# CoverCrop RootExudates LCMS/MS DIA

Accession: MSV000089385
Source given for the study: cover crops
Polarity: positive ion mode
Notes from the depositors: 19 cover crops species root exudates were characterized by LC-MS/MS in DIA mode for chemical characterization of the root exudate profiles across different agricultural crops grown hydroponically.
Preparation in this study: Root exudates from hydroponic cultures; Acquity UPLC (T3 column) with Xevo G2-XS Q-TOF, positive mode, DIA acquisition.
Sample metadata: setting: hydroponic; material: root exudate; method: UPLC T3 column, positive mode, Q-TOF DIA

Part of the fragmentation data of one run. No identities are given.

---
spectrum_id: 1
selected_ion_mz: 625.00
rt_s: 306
peakList:
  563.3780: 1000
  421.1112: 321
  229.0479: 319
  564.3810: 307
  597.3451: 286
  149.0237: 274
  207.0656: 229
  161.0600: 220
  611.3254: 189
  391.1269: 162
  561.3076: 145
  156.1015: 132
  91.0546: 130
  114.0921: 96
  365.1932: 95
  135.0808: 85
  541.3959: 84
  178.0856: 83

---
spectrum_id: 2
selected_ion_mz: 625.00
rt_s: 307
peakList:
  563.3776: 1000
  597.3452: 477
  229.0476: 428
  149.0237: 407
  421.1107: 406
  207.0657: 313
  564.3804: 286
  611.3243: 218
  161.0599: 184
  391.1268: 175
  156.1021: 146
  598.3502: 137
  91.0547: 128
  561.3068: 125
  114.0925: 109
  365.1937: 101
  135.0809: 95
  311.1825: 92

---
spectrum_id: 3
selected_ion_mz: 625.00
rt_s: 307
peakList:
  563.3779: 1000
  597.3460: 648
  229.0481: 427
  149.0237: 421
  421.1104: 362
  207.0660: 319
  564.3810: 290
  611.3245: 196
  598.3491: 172
  161.0603: 145
  121.0288: 108
  156.1021: 107
  91.0547: 104
  391.1277: 97
  367.2080: 96
  114.0919: 94
  365.1926: 91
  354.1889: 90

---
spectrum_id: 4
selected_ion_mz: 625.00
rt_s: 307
peakList:
  563.3776: 1000
  597.3458: 829
  149.0237: 422
  564.3806: 312
  229.0478: 303
  421.1106: 272
  207.0659: 259
  598.3494: 228
  611.3236: 177
  367.2087: 114
  161.0601: 112
  428.2303: 105
  121.0287: 103
  450.2925: 100
  278.1371: 96
  354.1894: 91
  114.0917: 90
  91.0544: 87

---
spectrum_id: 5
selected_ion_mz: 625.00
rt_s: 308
peakList:
  563.3779: 1000
  597.3455: 966
  149.0237: 452
  564.3804: 303
  598.3492: 252
  229.0475: 243
  207.0652: 228
  611.3241: 218
  421.1106: 212
  450.2921: 168
  121.0288: 137
  278.1371: 117
  428.2308: 117
  367.2081: 102
  161.0597: 102
  576.4067: 88
  365.1938: 88
  114.0921: 87

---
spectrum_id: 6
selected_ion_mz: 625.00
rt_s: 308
peakList:
  563.3778: 1000
  597.3454: 821
  149.0235: 482
  564.3798: 310
  611.3245: 237
  207.0656: 234
  450.2933: 229
  598.3488: 218
  229.0479: 212
  421.1104: 180
  428.2302: 162
  278.1365: 154
  121.0283: 132
  367.2079: 110
  161.0599: 107
  365.1932: 92
  91.0546: 89
  114.0918: 88

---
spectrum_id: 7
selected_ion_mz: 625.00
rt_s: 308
peakList:
  563.3776: 1000
  597.3455: 620
  149.0238: 532
  450.2931: 398
  428.2303: 305
  564.3799: 301
  611.3250: 278
  207.0654: 232
  421.1104: 180
  229.0480: 178
  278.1371: 165
  121.0290: 165
  598.3489: 156
  365.1940: 127
  161.0602: 125
  354.1883: 114
  240.0772: 109
  428.7308: 107

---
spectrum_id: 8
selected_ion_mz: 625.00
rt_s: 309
peakList:
  563.3776: 1000
  450.2939: 736
  597.3456: 589
  149.0237: 461
  428.2304: 449
  611.3247: 301
  564.3808: 300
  207.0659: 220
  421.1114: 198
  278.1373: 178
  451.2978: 177
  428.7321: 175
  161.0607: 172
  598.3488: 157
  365.1932: 156
  121.0291: 155
  133.0860: 143
  354.1891: 141

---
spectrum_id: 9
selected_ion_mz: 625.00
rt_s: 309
peakList:
  450.2937: 1000
  563.3772: 966
  597.3453: 805
  428.2293: 415
  149.0236: 359
  611.3242: 328
  564.3801: 302
  451.2978: 239
  598.3491: 230
  619.3112: 228
  161.0599: 211
  207.0661: 190
  365.1938: 185
  421.1098: 179
  422.1188: 173
  428.7320: 156
  91.0547: 152
  278.1362: 148

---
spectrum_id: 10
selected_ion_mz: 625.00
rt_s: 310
peakList:
  563.3779: 1000
  597.3457: 990
  450.2936: 835
  611.3246: 357
  619.3123: 312
  564.3805: 286
  598.3495: 284
  149.0235: 256
  365.1940: 253
  161.0606: 251
  428.2293: 243
  422.1204: 205
  451.2972: 199
  421.1107: 166
  91.0542: 160
  114.0918: 144
  112.1120: 139
  405.2468: 136

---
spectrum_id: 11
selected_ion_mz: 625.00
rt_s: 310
peakList:
  597.3458: 1000
  563.3784: 685
  450.2943: 372
  611.3246: 295
  161.0600: 277
  598.3500: 276
  619.3122: 274
  365.1939: 215
  564.3802: 195
  422.1219: 189
  149.0235: 168
  463.3246: 168
  114.0915: 122
  184.0743: 121
  91.0543: 120
  405.2460: 115
  135.0814: 115
  298.2175: 111

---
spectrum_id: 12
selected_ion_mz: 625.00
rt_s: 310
peakList:
  597.3456: 1000
  563.3773: 363
  161.0600: 288
  598.3493: 279
  619.3120: 246
  611.3246: 240
  463.3257: 182
  422.1209: 179
  149.0237: 147
  365.1937: 146
  91.0543: 128
  226.1595: 122
  298.2171: 122
  450.2929: 113
  564.3805: 108
  114.0921: 92
  112.1126: 91
  620.3160: 89

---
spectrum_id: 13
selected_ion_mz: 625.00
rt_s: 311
peakList:
  597.3458: 1000
  161.0599: 307
  611.3245: 283
  598.3491: 261
  619.3120: 243
  463.3250: 228
  422.1216: 220
  563.3771: 213
  149.0237: 175
  226.1597: 149
  91.0546: 132
  298.2166: 131
  365.1934: 110
  367.2088: 109
  135.0811: 100
  114.0917: 94
  620.3158: 90
  479.1520: 85

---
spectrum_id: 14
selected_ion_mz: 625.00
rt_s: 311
peakList:
  597.3457: 1000
  611.3241: 427
  161.0599: 425
  422.1208: 378
  619.3121: 344
  463.3249: 311
  149.0241: 276
  598.3494: 264
  91.0546: 224
  226.1587: 223
  563.3763: 189
  367.2082: 176
  298.2157: 166
  238.1582: 160
  114.0919: 154
  135.0808: 144
  119.0497: 138
  620.3160: 129

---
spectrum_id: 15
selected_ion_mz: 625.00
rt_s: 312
peakList:
  597.3456: 1000
  422.1208: 744
  161.0600: 724
  619.3116: 690
  611.3246: 658
  226.1590: 606
  149.0238: 529
  463.3259: 494
  91.0545: 418
  563.3753: 398
  238.1580: 367
  367.2079: 363
  114.0913: 328
  119.0494: 320
  135.0807: 303
  298.2168: 277
  305.0997: 274
  207.0656: 270

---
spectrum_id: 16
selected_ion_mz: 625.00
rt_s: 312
peakList:
  226.1589: 1000
  619.3112: 847
  422.1214: 806
  161.0602: 717
  149.0237: 707
  563.3757: 564
  611.3243: 546
  238.1590: 517
  91.0546: 505
  114.0917: 482
  597.3455: 468
  367.2090: 449
  134.0449: 391
  207.0663: 381
  135.0805: 355
  343.1723: 350
  463.3247: 344
  278.1371: 339

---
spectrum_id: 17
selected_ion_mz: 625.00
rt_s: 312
peakList:
  226.1600: 1000
  563.3777: 793
  619.3125: 713
  149.0240: 599
  161.0605: 535
  238.1591: 492
  114.0917: 482
  422.1209: 428
  367.2093: 380
  207.0656: 352
  134.0456: 350
  331.2093: 343
  91.0545: 340
  278.1375: 339
  421.1100: 323
  135.0810: 313
  265.1078: 309
  298.2181: 304

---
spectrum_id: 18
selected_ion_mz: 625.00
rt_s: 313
peakList:
  563.3773: 1000
  226.1594: 715
  619.3124: 447
  114.0919: 385
  149.0236: 382
  238.1587: 374
  331.2091: 357
  161.0605: 313
  461.2371: 270
  207.0664: 267
  564.3806: 260
  298.2172: 251
  367.2084: 243
  279.0946: 237
  278.1378: 236
  135.0815: 224
  265.1066: 211
  91.0547: 210

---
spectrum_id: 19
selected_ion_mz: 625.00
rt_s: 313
peakList:
  563.3781: 1000
  226.1594: 595
  331.2093: 366
  619.3127: 345
  114.0919: 331
  149.0236: 287
  564.3806: 286
  238.1592: 280
  461.2363: 256
  450.2441: 221
  298.2171: 204
  161.0601: 201
  278.1381: 196
  305.1005: 181
  207.0653: 169
  367.2088: 162
  265.1068: 159
  91.0543: 151

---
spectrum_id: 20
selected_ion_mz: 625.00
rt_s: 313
peakList:
  563.3772: 1000
  226.1591: 551
  331.2089: 456
  149.0237: 341
  619.3115: 337
  114.0916: 317
  564.3804: 306
  450.2434: 283
  161.0605: 267
  238.1590: 240
  278.1374: 237
  298.2166: 236
  461.2363: 197
  207.0663: 166
  305.0999: 157
  135.0812: 156
  604.4036: 153
  91.0546: 146

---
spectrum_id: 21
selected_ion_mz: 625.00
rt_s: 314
peakList:
  563.3769: 1000
  331.2092: 588
  226.1589: 489
  450.2437: 442
  149.0236: 422
  619.3129: 419
  161.0603: 353
  114.0917: 316
  278.1375: 301
  564.3800: 295
  298.2165: 278
  238.1590: 215
  450.7454: 190
  207.0661: 179
  604.4022: 175
  135.0805: 168
  184.0741: 165
  587.2853: 159

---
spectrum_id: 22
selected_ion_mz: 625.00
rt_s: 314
peakList:
  563.3779: 1000
  450.2438: 551
  331.2090: 473
  149.0238: 382
  619.3115: 375
  226.1590: 346
  161.0602: 325
  564.3790: 294
  298.2162: 249
  114.0913: 239
  450.7441: 212
  587.2878: 207
  148.0400: 189
  130.0296: 186
  238.1590: 161
  263.2120: 157
  298.1625: 157
  279.0955: 155

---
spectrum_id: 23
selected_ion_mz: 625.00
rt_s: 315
peakList:
  563.3776: 1000
  450.2443: 749
  331.2095: 456
  619.3124: 452
  149.0241: 396
  161.0606: 344
  564.3810: 298
  450.7444: 290
  298.2167: 244
  226.1586: 240
  587.2867: 221
  148.0406: 206
  130.0289: 188
  114.0917: 188
  133.0861: 170
  298.1632: 160
  620.3148: 154
  263.2112: 151

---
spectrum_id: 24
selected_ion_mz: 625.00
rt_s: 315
peakList:
  563.3779: 1000
  450.2439: 821
  619.3134: 775
  331.2095: 734
  149.0238: 526
  161.0603: 494
  587.2880: 489
  450.7458: 366
  148.0406: 335
  298.2175: 326
  130.0292: 316
  263.2126: 293
  226.1586: 285
  620.3160: 267
  564.3812: 259
  114.0915: 256
  207.0666: 241
  133.0869: 224

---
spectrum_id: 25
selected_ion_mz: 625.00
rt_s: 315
peakList:
  619.3121: 1000
  331.2094: 962
  587.2864: 584
  149.0238: 545
  563.3772: 536
  450.2429: 471
  161.0596: 408
  620.3152: 340
  130.0293: 323
  263.2122: 309
  148.0401: 297
  298.2169: 277
  226.1588: 274
  114.0920: 244
  588.2891: 212
  207.0666: 192
  450.7448: 183
  184.0739: 177

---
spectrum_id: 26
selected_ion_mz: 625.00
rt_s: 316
peakList:
  331.2096: 1000
  619.3123: 990
  587.2869: 625
  149.0241: 391
  620.3162: 353
  161.0600: 332
  588.2908: 244
  263.2124: 234
  563.3779: 223
  148.0400: 211
  226.1592: 206
  130.0290: 187
  207.0660: 176
  114.0917: 175
  450.2436: 175
  367.2096: 162
  385.1475: 160
  332.2123: 158

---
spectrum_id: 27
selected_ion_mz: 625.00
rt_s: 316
peakList:
  331.2091: 1000
  619.3126: 993
  587.2862: 678
  620.3165: 375
  149.0238: 300
  588.2901: 247
  161.0598: 243
  226.1585: 204
  308.2227: 203
  479.1536: 179
  207.0659: 165
  263.2125: 162
  385.1469: 161
  332.2127: 157
  367.2092: 156
  421.1105: 156
  114.0919: 145
  229.0477: 145

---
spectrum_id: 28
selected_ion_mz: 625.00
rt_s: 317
peakList:
  619.3126: 1000
  331.2095: 936
  587.2867: 722
  620.3159: 380
  308.2222: 262
  588.2904: 248
  149.0238: 206
  385.1474: 185
  479.1533: 180
  226.1596: 162
  161.0600: 160
  421.1116: 150
  290.2119: 147
  207.0652: 144
  332.2131: 141
  114.0917: 141
  367.2096: 141
  229.0475: 139

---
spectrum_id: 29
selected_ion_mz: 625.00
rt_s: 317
peakList:
  619.3131: 1000
  331.2097: 838
  587.2872: 684
  620.3166: 382
  588.2903: 243
  308.2224: 218
  385.1473: 182
  479.1525: 145
  332.2130: 136
  149.0238: 130
  290.2119: 130
  486.3590: 129
  207.0663: 127
  226.1593: 119
  367.2093: 115
  421.1117: 106
  229.0478: 105
  114.0915: 102

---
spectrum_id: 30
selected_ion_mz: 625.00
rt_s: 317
peakList:
  619.3131: 1000
  587.2872: 692
  331.2096: 691
  620.3168: 377
  588.2911: 247
  385.1475: 162
  332.2133: 110
  308.2221: 101
  367.2094: 99
  226.1600: 98
  238.1597: 95
  486.3572: 92
  563.3779: 91
  479.1531: 91
  149.0243: 88
  621.3168: 83
  207.0660: 80
  290.2123: 78

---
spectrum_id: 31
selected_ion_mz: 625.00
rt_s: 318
peakList:
  619.3134: 1000
  587.2871: 721
  331.2097: 717
  620.3165: 363
  588.2903: 255
  563.3785: 118
  332.2137: 118
  385.1484: 111
  238.1591: 106
  226.1593: 93
  621.3191: 89
  367.2089: 84
  479.1543: 77
  149.0243: 73
  207.0666: 72
  114.0923: 71
  589.2909: 62
  229.0475: 60

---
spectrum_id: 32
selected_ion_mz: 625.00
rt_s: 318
peakList:
  619.3129: 1000
  331.2097: 925
  587.2870: 694
  620.3173: 382
  588.2906: 252
  563.3781: 226
  332.2134: 149
  238.1599: 138
  226.1592: 121
  479.1536: 98
  367.2096: 94
  621.3184: 91
  207.0662: 82
  114.0919: 78
  149.0235: 68
  564.3831: 67
  385.1480: 67
  353.0717: 66

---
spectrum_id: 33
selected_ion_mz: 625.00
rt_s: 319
peakList:
  331.2096: 1000
  619.3134: 659
  587.2868: 462
  563.3777: 355
  620.3165: 235
  588.2902: 163
  238.1590: 158
  332.2126: 149
  479.1525: 133
  226.1595: 129
  564.3811: 106
  367.2095: 102
  353.0718: 100
  114.0917: 100
  464.3091: 88
  423.3621: 79
  207.0661: 78
  149.0241: 72

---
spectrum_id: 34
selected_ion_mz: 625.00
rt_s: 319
peakList:
  331.2097: 1000
  563.3777: 461
  619.3132: 359
  587.2869: 247
  238.1601: 176
  479.1529: 169
  332.2133: 159
  367.2092: 144
  226.1592: 141
  620.3157: 127
  564.3810: 124
  114.0918: 110
  464.3098: 103
  353.0713: 95
  184.0739: 94
  588.2915: 89
  472.2581: 88
  149.0241: 85

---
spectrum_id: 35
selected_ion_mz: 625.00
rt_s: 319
peakList:
  331.2096: 1000
  563.3780: 485
  226.1591: 181
  479.1527: 178
  367.2094: 177
  238.1595: 175
  619.3127: 171
  332.2133: 163
  564.3809: 145
  472.2571: 141
  114.0913: 128
  587.2878: 126
  451.2774: 106
  184.0741: 102
  464.3091: 102
  329.1935: 96
  161.0608: 87
  353.0715: 71

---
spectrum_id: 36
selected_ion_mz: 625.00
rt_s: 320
peakList:
  331.2096: 1000
  563.3777: 496
  226.1595: 260
  472.2564: 188
  367.2098: 176
  451.2793: 167
  332.2126: 157
  114.0917: 150
  238.1595: 140
  479.1527: 140
  564.3808: 138
  587.2891: 93
  161.0604: 91
  329.1942: 90
  184.0742: 87
  475.1949: 85
  619.3128: 83
  464.3094: 82

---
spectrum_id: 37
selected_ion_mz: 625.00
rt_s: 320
peakList:
  331.2098: 1000
  563.3779: 500
  472.2567: 288
  226.1597: 285
  451.2785: 171
  332.2130: 154
  114.0920: 148
  564.3813: 145
  367.2098: 140
  472.7589: 120
  475.1938: 120
  587.2891: 113
  238.1591: 106
  479.1539: 105
  329.1939: 97
  619.3115: 85
  464.3096: 83
  161.0605: 80

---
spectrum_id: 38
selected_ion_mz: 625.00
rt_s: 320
peakList:
  331.2095: 1000
  472.2562: 544
  563.3784: 512
  226.1594: 320
  587.2881: 241
  472.7591: 226
  475.1956: 168
  451.2780: 167
  114.0917: 165
  619.3118: 160
  332.2131: 160
  367.2091: 144
  564.3813: 140
  238.1593: 131
  329.1937: 113
  588.2927: 108
  479.1527: 107
  161.0605: 104

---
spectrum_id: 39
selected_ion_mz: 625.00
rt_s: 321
peakList:
  331.2093: 1000
  472.2562: 657
  587.2871: 516
  563.3776: 491
  619.3125: 330
  226.1592: 329
  472.7593: 261
  114.0917: 200
  238.1597: 193
  367.2084: 193
  329.1938: 182
  332.2127: 167
  588.2903: 164
  475.1954: 144
  135.0810: 141
  479.1534: 139
  161.0602: 135
  564.3805: 130

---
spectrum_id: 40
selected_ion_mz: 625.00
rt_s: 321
peakList:
  331.2095: 1000
  587.2865: 809
  619.3129: 543
  563.3782: 523
  472.2558: 468
  588.2914: 322
  226.1596: 313
  238.1594: 277
  505.2624: 249
  329.1940: 244
  114.0916: 235
  367.2090: 219
  620.3177: 206
  189.1396: 203
  479.1524: 202
  135.0818: 200
  161.0602: 190
  472.7585: 179

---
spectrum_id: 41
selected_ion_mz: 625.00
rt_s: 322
peakList:
  587.2866: 1000
  331.2090: 678
  619.3130: 635
  563.3777: 508
  588.2903: 347
  238.1593: 276
  226.1591: 251
  620.3153: 229
  505.2613: 224
  329.1947: 184
  189.1386: 178
  472.2567: 178
  114.0916: 169
  479.1528: 167
  135.0808: 152
  161.0600: 151
  564.3802: 147
  387.1989: 147

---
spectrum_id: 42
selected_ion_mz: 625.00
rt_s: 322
peakList:
  587.2861: 1000
  619.3124: 640
  563.3775: 527
  331.2096: 435
  588.2894: 360
  238.1595: 295
  226.1593: 258
  620.3154: 240
  387.1991: 191
  564.3810: 167
  114.0916: 144
  189.1384: 136
  135.0811: 135
  505.2623: 130
  240.1767: 128
  479.1525: 121
  576.4081: 119
  247.1808: 119

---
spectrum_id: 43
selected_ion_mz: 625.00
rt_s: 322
peakList:
  587.2864: 1000
  619.3133: 651
  563.3779: 466
  226.1592: 409
  238.1590: 343
  588.2905: 339
  331.2087: 272
  387.1993: 265
  620.3167: 241
  114.0917: 164
  240.1757: 141
  161.0600: 133
  135.0815: 131
  576.4097: 130
  564.3811: 122
  247.1807: 110
  486.3575: 108
  329.1946: 102

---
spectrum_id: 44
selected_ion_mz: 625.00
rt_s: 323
peakList:
  587.2865: 1000
  226.1594: 657
  619.3136: 646
  387.1995: 439
  563.3782: 410
  238.1602: 404
  588.2912: 348
  486.3580: 292
  114.0918: 255
  331.2096: 250
  620.3164: 245
  576.4106: 212
  161.0599: 210
  423.3617: 166
  135.0805: 155
  230.1911: 152
  112.1124: 130
  201.0477: 130

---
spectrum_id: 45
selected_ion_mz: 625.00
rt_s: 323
peakList:
  226.1592: 1000
  486.3576: 768
  587.2859: 757
  387.1994: 646
  619.3129: 529
  238.1596: 432
  114.0917: 338
  161.0604: 309
  563.3771: 292
  588.2896: 288
  331.2096: 284
  423.3618: 276
  576.4078: 258
  135.0812: 233
  451.2791: 233
  487.3611: 228
  620.3185: 219
  230.1914: 218

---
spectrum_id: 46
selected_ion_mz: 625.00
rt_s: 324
peakList:
  486.3575: 1000
  226.1599: 956
  387.1985: 592
  451.2783: 507
  114.0918: 500
  161.0607: 397
  587.2860: 382
  238.1598: 343
  619.3137: 289
  487.3602: 282
  135.0810: 275
  423.3615: 274
  331.2099: 271
  576.4069: 263
  279.0957: 246
  112.1128: 242
  230.1906: 240
  367.2100: 238

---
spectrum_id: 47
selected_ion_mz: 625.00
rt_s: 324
peakList:
  451.2771: 1000
  486.3579: 854
  226.1594: 759
  114.0918: 618
  161.0600: 461
  387.1994: 422
  423.3616: 329
  238.1590: 307
  230.1906: 306
  367.2081: 298
  576.4091: 291
  135.0810: 284
  479.1534: 277
  91.0553: 276
  577.3986: 271
  487.3608: 264
  331.2085: 261
  279.0944: 256

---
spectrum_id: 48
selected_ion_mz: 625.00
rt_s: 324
peakList:
  451.2781: 1000
  114.0919: 476
  226.1593: 334
  486.3584: 296
  423.3614: 294
  494.2693: 284
  367.2088: 284
  161.0604: 282
  135.0811: 255
  577.3979: 217
  230.1914: 216
  222.1288: 198
  279.0948: 196
  201.0481: 185
  413.1801: 181
  452.2782: 180
  238.1594: 177
  581.2591: 177

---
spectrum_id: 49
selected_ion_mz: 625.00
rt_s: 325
peakList:
  451.2779: 1000
  114.0917: 447
  494.2696: 437
  423.3620: 410
  367.2092: 326
  226.1597: 306
  228.1667: 250
  452.2798: 250
  447.2932: 231
  161.0607: 229
  413.1783: 216
  135.0813: 216
  230.1903: 214
  353.0760: 209
  262.1623: 207
  238.1595: 206
  91.0547: 193
  279.0946: 190

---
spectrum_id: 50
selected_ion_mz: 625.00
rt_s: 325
peakList:
  451.2779: 1000
  494.2700: 935
  423.3622: 627
  226.1593: 567
  114.0918: 557
  367.2093: 476
  262.1630: 455
  238.1597: 433
  353.0760: 418
  494.7713: 366
  230.1915: 359
  228.1667: 354
  161.0602: 351
  441.3726: 308
  447.2922: 297
  135.0807: 292
  279.0949: 268
  413.1800: 266

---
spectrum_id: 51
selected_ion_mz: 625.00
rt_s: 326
peakList:
  494.2690: 1000
  423.3629: 492
  226.1591: 491
  494.7712: 453
  238.1590: 426
  262.1629: 381
  114.0914: 369
  353.0736: 357
  451.2778: 338
  367.2096: 295
  228.1696: 271
  230.1912: 260
  604.8949: 260
  133.0865: 250
  135.0810: 212
  289.2285: 201
  441.3733: 200
  161.0603: 200

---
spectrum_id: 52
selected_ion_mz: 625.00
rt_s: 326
peakList:
  494.2697: 1000
  423.3620: 569
  494.7717: 443
  238.1595: 431
  353.0729: 427
  226.1588: 389
  114.0921: 287
  230.1907: 272
  262.1633: 244
  604.8953: 232
  441.3734: 215
  228.1739: 205
  367.2101: 199
  135.0810: 184
  133.0864: 177
  605.3976: 176
  424.3655: 155
  495.2696: 152

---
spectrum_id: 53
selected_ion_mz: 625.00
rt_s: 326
peakList:
  423.3625: 1000
  353.0721: 809
  494.2696: 785
  238.1594: 515
  441.3727: 447
  226.1593: 366
  494.7715: 313
  230.1907: 300
  114.0916: 296
  424.3654: 292
  604.8957: 274
  515.1243: 253
  367.2090: 250
  605.3984: 239
  599.3940: 226
  228.1743: 205
  123.0812: 202
  240.1747: 201

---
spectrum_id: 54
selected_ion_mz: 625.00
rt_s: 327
peakList:
  423.3627: 1000
  353.0721: 785
  441.3727: 427
  238.1594: 425
  240.1752: 339
  494.2707: 338
  424.3655: 299
  367.2088: 288
  230.1909: 269
  515.1250: 268
  114.0919: 261
  226.1591: 256
  604.8967: 244
  599.3943: 237
  223.1361: 225
  222.1278: 218
  228.1729: 214
  123.0811: 204

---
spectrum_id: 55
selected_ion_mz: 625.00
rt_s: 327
peakList:
  423.3618: 1000
  353.0715: 743
  240.1755: 575
  441.3718: 431
  238.1592: 429
  367.2088: 405
  193.1336: 323
  604.8948: 307
  424.3655: 300
  226.1587: 276
  114.0921: 274
  515.1252: 267
  222.1279: 266
  599.3946: 256
  123.0808: 256
  230.1907: 249
  223.1351: 234
  228.1738: 233

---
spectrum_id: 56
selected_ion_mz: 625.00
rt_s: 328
peakList:
  423.3621: 1000
  240.1750: 976
  353.0720: 728
  193.1336: 690
  367.2086: 660
  238.1593: 654
  604.8961: 555
  114.0916: 457
  441.3728: 453
  342.1881: 433
  222.1282: 401
  226.1598: 400
  123.0811: 390
  230.1907: 381
  228.1725: 372
  605.3967: 359
  577.3934: 355
  292.2270: 342

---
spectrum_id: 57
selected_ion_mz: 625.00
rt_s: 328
peakList:
  193.1334: 1000
  240.1750: 886
  238.1594: 763
  367.2086: 759
  423.3622: 620
  342.1880: 549
  114.0918: 486
  564.3612: 458
  604.8950: 452
  226.1584: 434
  228.1711: 427
  292.2263: 369
  577.3928: 352
  353.0716: 344
  111.0549: 341
  236.1403: 314
  605.3960: 312
  123.0806: 300

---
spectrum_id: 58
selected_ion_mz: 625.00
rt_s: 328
peakList:
  193.1337: 1000
  367.2088: 562
  240.1756: 543
  564.3616: 540
  238.1585: 521
  226.1591: 360
  342.1886: 355
  114.0918: 351
  451.2780: 336
  228.1700: 334
  577.3924: 287
  423.3614: 276
  111.0549: 270
  604.8945: 265
  375.2354: 240
  605.3976: 239
  135.0811: 230
  230.1906: 206

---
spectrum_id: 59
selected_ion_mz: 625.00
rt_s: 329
peakList:
  193.1338: 1000
  564.3616: 923
  367.2092: 650
  451.2777: 596
  238.1592: 530
  240.1749: 432
  226.1594: 430
  114.0916: 385
  577.3923: 312
  565.3651: 280
  375.2344: 275
  604.8958: 272
  228.1742: 269
  135.0813: 264
  111.0552: 263
  549.2878: 260
  363.1436: 240
  479.1533: 239

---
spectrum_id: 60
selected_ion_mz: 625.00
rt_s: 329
peakList:
  564.3624: 1000
  451.2774: 937
  193.1339: 712
  367.2094: 690
  226.1596: 468
  238.1592: 434
  114.0917: 386
  549.2891: 377
  240.1751: 331
  577.3936: 310
  375.2350: 305
  349.1968: 302
  228.1695: 299
  230.1907: 296
  565.3641: 262
  385.0892: 244
  479.1538: 241
  135.0800: 231
